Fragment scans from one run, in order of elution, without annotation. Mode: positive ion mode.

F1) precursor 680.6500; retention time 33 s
543.452,100  544.487,38
559.735,34  560.444,36
561.424,62  562.358,31
563.621,18  564.440,13
619.547,12  621.509,22
622.362,11  635.392,18
661.446,26  662.379,20

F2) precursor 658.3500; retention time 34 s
529.362,24  541.309,33
542.133,41  559.404,24
577.492,45  597.466,32
599.490,55  613.480,24
614.477,27  619.315,54
621.318,100  622.407,23
639.361,81  640.373,53

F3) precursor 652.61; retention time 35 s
385.403,25  507.392,65
508.314,24  510.416,24
534.017,27  536.130,34
591.525,40  592.327,30
594.300,48  607.505,37
616.175,32  633.364,100
634.346,65  642.835,38

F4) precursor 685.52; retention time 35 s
510.522,24  558.532,21
566.572,35  568.383,30
597.384,22  598.416,70
624.545,19  625.734,25
626.424,100  627.341,43
640.514,25  649.028,25
666.400,95  667.285,47

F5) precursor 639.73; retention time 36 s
375.349,27  419.310,25
494.361,24  510.558,21
513.354,55  519.014,18
521.005,45  523.184,98
553.549,73  580.695,19
581.326,67  603.281,49
621.158,100  622.417,24

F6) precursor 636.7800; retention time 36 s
420.506,46  436.259,41
500.610,58  511.450,36
519.861,36  561.465,23
576.268,44  578.240,38
579.460,100  592.290,49
600.174,40  601.432,40
618.185,94  619.245,31

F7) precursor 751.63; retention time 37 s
551.466,12  615.635,7
631.592,100  632.606,24
634.400,5  692.295,7
714.395,7  732.527,4
733.478,4

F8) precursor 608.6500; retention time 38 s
434.302,25  438.296,27
490.030,32  492.057,64
505.452,60  547.712,26
548.490,28  550.348,50
551.536,46  570.382,46
572.182,60  589.414,33
590.506,100  599.154,25

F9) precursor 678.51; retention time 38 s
543.516,10  557.594,6
560.334,100  561.412,54
562.400,16  606.506,4
619.360,15  620.274,12
641.362,8  642.276,6
659.412,10  660.419,13

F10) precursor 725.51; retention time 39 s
560.313,57  587.543,46
588.597,89  604.584,37
606.747,100  608.515,95
609.242,54  624.590,28
666.388,44  678.175,37
688.440,73  689.413,27
706.760,42  707.617,38

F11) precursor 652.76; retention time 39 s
507.355,62  508.242,30
534.061,32  535.915,52
592.395,28  594.273,47
607.356,26  608.466,38
615.828,28  616.557,22
633.475,36  634.438,100
635.421,25  642.877,22

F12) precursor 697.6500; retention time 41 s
510.516,67  549.412,26
578.728,36  580.726,46
581.367,22  638.662,38
639.422,35  652.469,29
653.457,26  660.293,28
661.250,29  678.437,100
679.442,60  687.722,31

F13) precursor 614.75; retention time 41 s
410.355,41  495.985,19
498.232,20  511.335,100
539.360,39  556.096,21
557.307,64  564.336,19
570.562,19  576.474,17
578.220,42  582.502,27
595.861,20  596.473,49

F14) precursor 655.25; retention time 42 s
523.397,8  536.138,8
536.917,8  538.598,18
574.422,10  594.243,9
595.271,16  596.342,37
597.387,10  610.367,11
618.297,100  619.254,17
636.375,32  637.364,21

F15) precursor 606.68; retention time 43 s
437.447,20  453.437,16
488.445,24  489.785,26
490.601,51  546.313,30
548.335,40  549.473,23
562.344,31  568.427,30
570.236,76  585.152,16
585.904,17  588.239,100

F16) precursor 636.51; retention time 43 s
499.500,100  500.542,18
515.440,23  520.041,22
532.355,14  555.513,13
561.425,18  577.372,27
578.322,18  579.464,27
591.477,12  592.403,16
617.428,36  618.333,38

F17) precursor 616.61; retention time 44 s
415.326,71  497.908,35
500.060,83  544.425,27
556.270,26  557.651,41
558.403,90  571.474,34
572.421,29  578.375,41
580.068,71  580.737,24
597.422,43  598.383,100

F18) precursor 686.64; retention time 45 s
515.292,16  560.397,49
568.064,27  570.095,45
605.508,100  606.534,37
626.241,30  627.302,26
628.270,88  641.474,16
650.304,29  656.503,13
667.463,44  668.406,53

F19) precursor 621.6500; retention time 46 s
499.754,38  500.528,100
501.505,15  539.847,4
540.514,14  602.346,5
603.379,6

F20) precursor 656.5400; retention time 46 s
440.299,36  537.925,34
540.080,35  575.466,56
597.455,68  598.401,47
599.419,43  611.323,46
612.407,56  619.407,78
620.225,97  625.449,35
637.446,100  638.362,66

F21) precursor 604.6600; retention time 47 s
483.532,88  484.497,100
523.466,22  524.562,25
544.499,7  546.005,12
568.276,20  586.319,16
587.380,5

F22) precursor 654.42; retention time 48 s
386.466,20  510.589,18
535.897,34  538.021,32
553.506,26  593.503,28
595.540,73  596.307,33
608.448,19  609.385,43
617.425,29  618.325,69
635.404,100  636.513,43

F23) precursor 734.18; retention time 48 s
614.831,22  616.912,34
659.366,24  672.994,18
674.273,34  675.523,49
676.308,64  689.450,22
697.355,51  698.416,18
706.380,100  715.527,47
716.466,43  724.134,32

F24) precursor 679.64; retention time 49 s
507.449,6  543.547,51
558.929,7  559.779,23
560.462,100  561.395,27
562.500,30  620.443,12
621.448,7  635.347,7
642.394,6  643.301,8
660.482,12  661.378,12

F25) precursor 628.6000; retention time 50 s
450.324,21  451.418,34
496.454,9  510.438,100
512.150,22  547.605,13
569.433,20  570.307,19
578.566,49  591.576,14
596.413,59  609.523,26
610.429,20  618.746,10

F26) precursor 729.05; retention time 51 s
375.280,18  463.446,34
601.533,33  609.889,21
612.538,20  641.484,100
642.487,25  656.433,17
657.367,66  670.365,27
671.356,17  692.221,19
709.599,18  710.378,77

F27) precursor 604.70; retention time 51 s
483.591,18  484.504,100
485.834,4  488.030,5
523.783,6  524.565,30
544.295,7  546.183,12
568.265,25  586.093,26
594.967,5

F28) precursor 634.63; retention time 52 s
464.395,31  502.465,39
513.543,52  515.848,35
521.383,32  531.409,100
575.617,33  576.376,75
577.488,50  590.429,36
615.436,44  616.409,57
617.476,29  624.646,30

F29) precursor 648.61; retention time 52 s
466.302,4  527.506,100
528.531,33  529.781,10
530.632,5  532.312,13
567.531,11  568.530,5
590.291,9  611.630,5
612.314,6  629.313,6
630.436,11

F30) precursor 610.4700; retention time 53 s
316.229,24  462.454,54
478.309,22  492.206,28
494.229,64  506.488,32
529.518,32  551.577,35
552.356,58  565.369,45
573.622,34  574.401,26
591.435,100  592.371,48

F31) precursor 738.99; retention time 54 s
511.381,28  615.612,72
616.776,37  617.675,100
618.581,24  619.751,23
621.904,26  624.495,31
678.389,42  679.345,26
680.264,53  693.467,22
719.501,57  720.508,48

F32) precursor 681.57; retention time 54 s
543.481,40  544.487,79
560.401,100  561.375,44
562.509,86  563.407,26
564.791,70  620.477,23
622.398,38  623.330,24
636.463,36  644.903,45
662.351,57  663.410,37

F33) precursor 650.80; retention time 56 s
507.429,46  527.597,53
529.597,69  532.306,60
533.942,99  590.233,36
591.608,55  592.470,62
613.766,30  614.417,50
631.515,37  632.446,100
633.462,40  641.169,43

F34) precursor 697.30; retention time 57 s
510.433,100  544.522,21
552.499,19  578.847,22
580.240,27  581.000,26
636.420,17  638.450,22
639.282,26  658.740,22
660.339,36  661.258,24
678.382,45  679.418,31

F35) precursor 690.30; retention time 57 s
509.288,57  527.278,68
571.279,41  572.501,20
573.410,71  629.234,100
630.346,34  631.391,64
645.292,18  651.325,24
653.385,65  654.356,18
671.411,55  672.352,34

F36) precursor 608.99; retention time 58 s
438.306,47  492.117,43
493.023,27  505.323,81
528.474,29  533.322,46
550.486,28  551.488,65
562.495,36  570.341,34
572.291,35  573.274,30
590.448,100  591.356,38

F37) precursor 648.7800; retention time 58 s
527.523,100  528.518,36
567.501,11  568.460,7
630.450,5

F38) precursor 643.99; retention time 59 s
525.401,47  526.604,54
527.339,91  561.493,33
563.497,80  583.166,26
585.299,100  599.371,29
605.161,31  607.169,52
624.797,38  625.509,69
626.425,40  634.161,39

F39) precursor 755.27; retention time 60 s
510.361,49  632.530,86
634.652,52  637.973,60
638.895,32  694.339,56
696.347,36  697.468,31
710.566,31  718.092,69
725.103,27  736.417,100
737.468,30  745.086,30

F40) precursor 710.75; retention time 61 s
587.562,71  588.607,30
589.589,100  590.558,32
594.338,31  649.759,19
650.455,52  651.341,28
652.205,22  665.487,19
674.329,31  680.561,28
691.521,53  692.495,34

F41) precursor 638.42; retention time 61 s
421.499,15  499.566,46
501.532,17  510.279,18
511.243,16  520.366,15
521.759,25  522.425,15
579.849,22  580.512,48
593.451,24  602.265,31
619.306,100  620.498,50

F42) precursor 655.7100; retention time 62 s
528.409,32  537.023,63
538.960,87  539.886,23
595.500,30  596.744,70
597.670,73  611.104,25
612.272,23  619.376,100
625.576,25  636.608,68
637.545,98  638.490,46

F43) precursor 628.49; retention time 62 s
450.377,26  451.436,39
510.387,100  511.436,80
512.330,18  547.589,25
569.453,30  570.281,23
578.413,76  591.445,18
595.730,14  596.478,76
609.410,55  610.364,31

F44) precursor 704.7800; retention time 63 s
503.356,100  504.443,23
538.370,8  587.677,14
588.352,12  590.383,10
645.329,13  646.365,10
659.552,9  667.408,8
668.212,9  685.489,32
686.482,21  687.344,8

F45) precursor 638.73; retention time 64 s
434.342,41  511.432,25
520.017,60  521.916,47
523.022,69  578.356,55
579.702,53  580.586,83
600.196,30  601.633,43
602.366,53  610.229,35
620.114,100  621.239,53

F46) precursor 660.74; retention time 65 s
459.338,100  460.369,23
512.359,19  513.431,22
542.194,32  543.783,33
544.453,90  546.506,21
589.352,54  602.355,28
615.468,28  624.313,25
641.553,41  642.435,53

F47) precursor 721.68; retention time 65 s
510.376,62  544.287,27
600.630,88  601.621,61
602.683,61  604.648,67
660.157,31  662.390,100
663.372,52  676.391,35
684.385,37  685.349,22
702.408,54  703.361,78

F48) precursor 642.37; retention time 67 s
287.007,44  461.453,15
478.372,10  510.327,25
514.417,18  526.200,37
561.457,100  562.547,18
581.387,16  583.397,32
584.353,15  605.345,25
623.447,38  624.378,17

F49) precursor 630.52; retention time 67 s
505.453,26  510.302,54
511.393,96  512.368,42
514.071,29  516.260,45
569.672,29  571.448,51
572.347,44  585.348,47
586.559,23  594.288,27
611.410,68  612.360,100

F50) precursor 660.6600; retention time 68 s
459.302,100  460.366,23
512.287,41  541.962,28
543.940,26  544.543,61
589.329,49  601.695,22
602.440,22  615.459,32
623.733,25  624.577,20
641.443,49  642.435,61

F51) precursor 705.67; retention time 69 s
446.195,100  504.510,55
539.365,43  560.554,77
577.379,70  586.958,89
588.416,51  589.190,100
646.416,58  647.346,76
668.304,45  669.116,65
686.408,74  687.397,62

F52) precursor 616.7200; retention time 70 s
498.106,50  499.526,26
500.140,56  536.424,30
556.262,23  556.976,30
558.214,87  559.163,31
572.437,31  578.213,24
580.250,91  587.516,22
597.799,49  598.550,100

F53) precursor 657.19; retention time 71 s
528.502,22  538.968,16
540.892,15  577.506,21
596.406,16  597.690,16
598.397,33  599.221,35
612.625,51  618.325,47
620.259,100  638.419,44
639.390,20  647.261,16

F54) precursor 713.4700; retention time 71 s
538.464,21  560.354,53
594.856,30  596.550,55
597.346,21  599.555,21
652.402,20  654.378,44
668.455,25  669.458,18
676.305,100  694.291,65
695.398,69  703.326,20

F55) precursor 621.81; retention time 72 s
499.512,100  500.730,17
501.576,89  502.993,17
503.876,14  505.045,18
541.489,13  561.263,38
562.663,12  563.339,30
583.341,16  585.191,32
603.153,39  604.426,23

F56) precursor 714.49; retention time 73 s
510.304,19  560.396,100
596.306,17  597.378,44
598.451,20  633.604,49
634.582,30  655.356,42
656.432,22  669.491,21
677.340,55  678.326,30
695.434,55  696.460,45

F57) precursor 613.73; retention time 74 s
432.322,32  433.392,16
449.418,22  450.334,72
451.475,24  496.949,24
533.399,33  555.250,25
563.475,42  564.390,31
577.344,27  581.492,100
582.494,53  595.480,31

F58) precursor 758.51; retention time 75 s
510.411,59  560.459,33
641.087,45  642.174,34
657.725,29  677.543,98
697.465,42  699.464,59
713.477,82  721.212,99
722.336,43  739.436,100
740.460,50  748.293,45

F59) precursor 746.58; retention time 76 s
547.400,100  627.478,27
628.315,23  629.317,35
630.338,24  677.350,13
678.411,14  687.418,23
688.310,15  709.396,38
710.514,14  716.671,15
727.537,26  728.496,23

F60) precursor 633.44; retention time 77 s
467.324,60  512.484,82
513.493,64  514.967,54
516.999,94  552.465,49
574.378,61  575.363,100
588.393,32  589.517,30
596.357,44  597.237,52
614.341,85  615.373,61

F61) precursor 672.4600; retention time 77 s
553.597,38  555.326,37
556.099,33  559.435,30
591.513,58  612.383,24
613.392,90  614.341,38
627.464,29  633.517,26
635.310,64  636.308,37
653.376,100  654.400,63

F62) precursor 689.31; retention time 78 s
509.306,60  527.394,47
560.562,34  570.535,38
573.260,35  575.463,27
628.377,51  629.369,81
630.408,40  631.328,29
652.400,40  653.316,31
670.455,100  671.568,41

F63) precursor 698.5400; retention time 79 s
510.448,85  544.496,100
580.196,32  581.567,39
582.453,22  617.536,27
639.430,38  640.404,30
653.479,34  661.307,34
662.227,36  679.437,83
680.415,42  688.701,27

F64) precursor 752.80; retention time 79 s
551.455,15  552.523,4
615.581,7  631.627,100
632.609,34  633.739,9
694.273,6  715.424,4

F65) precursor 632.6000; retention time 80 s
511.513,100  512.550,31
514.081,8  515.932,15
551.514,26  552.578,10
573.992,8  574.691,6
587.455,7  588.358,7
596.313,11  613.400,17
614.374,16  623.266,9

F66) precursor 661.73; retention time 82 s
459.311,31  460.377,47
541.428,35  542.845,26
543.678,26  545.196,100
589.327,58  603.407,82
617.382,26  625.092,39
642.507,55  643.333,74
644.469,31  651.819,28

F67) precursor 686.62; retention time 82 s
560.531,7  568.113,6
570.088,10  605.519,100
606.510,6  626.283,8
627.416,13  628.274,17
641.446,10  642.512,6
649.614,18  667.517,32
668.494,16  676.597,8

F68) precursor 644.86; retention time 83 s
525.810,59  526.657,53
528.020,71  529.013,55
573.494,34  584.170,36
586.484,62  587.514,23
600.322,25  606.471,28
608.142,78  609.262,23
626.253,100  627.354,35

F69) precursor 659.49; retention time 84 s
459.312,61  493.275,39
540.895,51  542.890,100
559.400,25  600.433,29
601.437,26  614.371,24
620.398,57  622.522,50
623.508,26  639.802,22
640.690,51  641.451,33

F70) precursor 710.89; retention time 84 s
587.551,65  588.572,26
589.579,100  590.539,23
591.822,24  594.476,39
650.454,48  652.378,22
674.438,17  680.493,37
681.295,19  691.434,33
692.344,43  693.370,20

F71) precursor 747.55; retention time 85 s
503.552,7  547.390,100
560.400,15  628.387,8
629.522,7  630.351,7
646.831,8  659.623,7
678.265,6  688.315,9
710.331,14  728.504,18
729.509,7  737.332,7

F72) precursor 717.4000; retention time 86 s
598.250,51  600.290,60
601.067,40  613.455,41
614.385,37  636.494,34
656.216,37  658.449,67
659.401,35  672.335,65
678.362,50  680.366,96
698.385,100  699.492,72

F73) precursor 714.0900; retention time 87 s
510.503,32  560.358,100
561.481,28  596.755,36
613.436,26  633.567,57
655.161,34  669.364,47
677.086,51  677.939,31
691.331,28  695.343,63
696.470,33  704.097,28

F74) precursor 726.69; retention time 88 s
542.310,30  560.324,100
577.965,55  579.336,29
587.479,82  589.530,60
610.236,30  667.450,27
681.584,35  689.511,32
707.458,89  708.474,75
709.432,28  716.482,33

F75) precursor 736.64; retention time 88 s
507.381,8  591.499,11
592.673,6  615.593,100
616.607,35  619.709,9
676.319,7  677.265,18
678.278,12  699.391,8
707.453,5  717.439,7
718.468,5

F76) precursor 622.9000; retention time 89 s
500.599,29  503.939,30
505.844,47  507.161,40
562.256,85  563.212,49
564.245,100  565.142,51
584.205,35  586.089,92
602.160,31  603.855,58
604.480,60  605.378,62

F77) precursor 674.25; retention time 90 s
556.210,26  557.898,50
560.341,22  613.392,54
614.264,26  615.382,69
616.313,39  629.493,36
630.394,25  637.355,70
638.140,27  655.392,100
656.438,77  664.066,27

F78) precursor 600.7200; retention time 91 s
481.910,39  482.904,17
483.948,71  484.825,25
520.428,18  526.316,19
540.169,41  541.898,66
542.758,100  560.134,19
562.172,20  564.215,76
582.235,68  583.380,47

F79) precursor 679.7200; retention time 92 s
543.525,74  544.532,14
559.720,44  560.404,100
561.389,64  562.516,31
563.425,15  620.564,21
621.383,13  635.492,11
642.534,12  643.402,14
660.510,20  661.476,15

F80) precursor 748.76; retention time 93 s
463.422,6  544.448,6
547.362,100  548.380,23
560.336,48  561.440,7
629.604,6  631.482,6
659.566,9  689.410,13
703.508,8  711.366,6
729.461,17  730.525,13

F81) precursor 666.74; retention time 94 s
493.438,25  543.508,83
544.521,30  545.520,100
546.667,10  548.607,9
550.375,47  585.549,12
607.416,7  608.301,11
630.223,12  647.431,19
648.361,23  649.466,7

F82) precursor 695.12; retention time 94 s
551.471,40  572.553,49
574.485,69  575.832,44
576.677,100  578.102,66
579.059,66  636.335,62
637.291,58  650.437,33
658.207,45  664.516,32
676.251,88  677.391,61

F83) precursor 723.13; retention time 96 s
511.441,10  587.552,100
602.733,8  603.739,25
604.695,8  605.746,8
606.453,17  662.194,9
664.705,22  678.573,9
685.767,8  686.432,9
704.455,22  705.363,8

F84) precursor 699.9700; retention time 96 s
537.431,92  568.388,28
580.594,44  582.650,55
583.446,48  618.590,28
640.769,42  641.459,82
655.489,38  663.262,100
680.895,57  681.548,75
682.455,55  689.948,40

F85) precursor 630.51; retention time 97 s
505.447,19  510.406,52
511.516,100  512.451,34
513.907,41  533.386,20
571.456,40  572.179,39
585.363,53  586.431,29
593.450,34  594.354,34
611.417,85  612.425,65

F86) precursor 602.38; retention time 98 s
484.041,30  486.166,47
541.599,16  542.431,18
543.499,33  544.322,100
557.576,25  564.321,16
565.431,26  566.172,39
571.343,24  583.655,33
584.452,54  593.098,16

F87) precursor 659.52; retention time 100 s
459.423,100  512.396,36
540.588,33  542.295,27
543.088,68  559.434,32
600.413,37  601.257,29
614.413,37  620.376,43
622.324,55  623.254,34
640.315,89  641.399,46

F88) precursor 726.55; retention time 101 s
542.428,25  560.289,100
561.292,20  578.086,44
587.482,64  589.530,33
607.177,21  609.144,26
610.464,25  667.343,44
681.338,33  689.315,43
707.478,71  708.490,63

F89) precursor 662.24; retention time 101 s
510.555,29  541.420,28
544.428,47  545.403,53
546.491,36  590.384,52
603.385,57  604.294,38
623.228,29  625.356,53
626.260,38  643.336,100
644.421,77  652.551,21

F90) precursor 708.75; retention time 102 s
507.433,11  571.629,5
587.588,100  588.535,33
589.550,5

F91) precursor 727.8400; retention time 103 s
561.354,18  579.195,16
599.404,13  608.753,13
610.815,19  641.534,17
656.370,100  666.640,10
668.516,11  682.355,14
691.192,12  708.414,28
709.382,36  717.782,11

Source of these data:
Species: Penicillium citrinum
MS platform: LTQ FT
Run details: treatment: monoculture
Title: Interaction between Pseudoalteromonas sp OT59 and Penicillium citrinum
MassIVE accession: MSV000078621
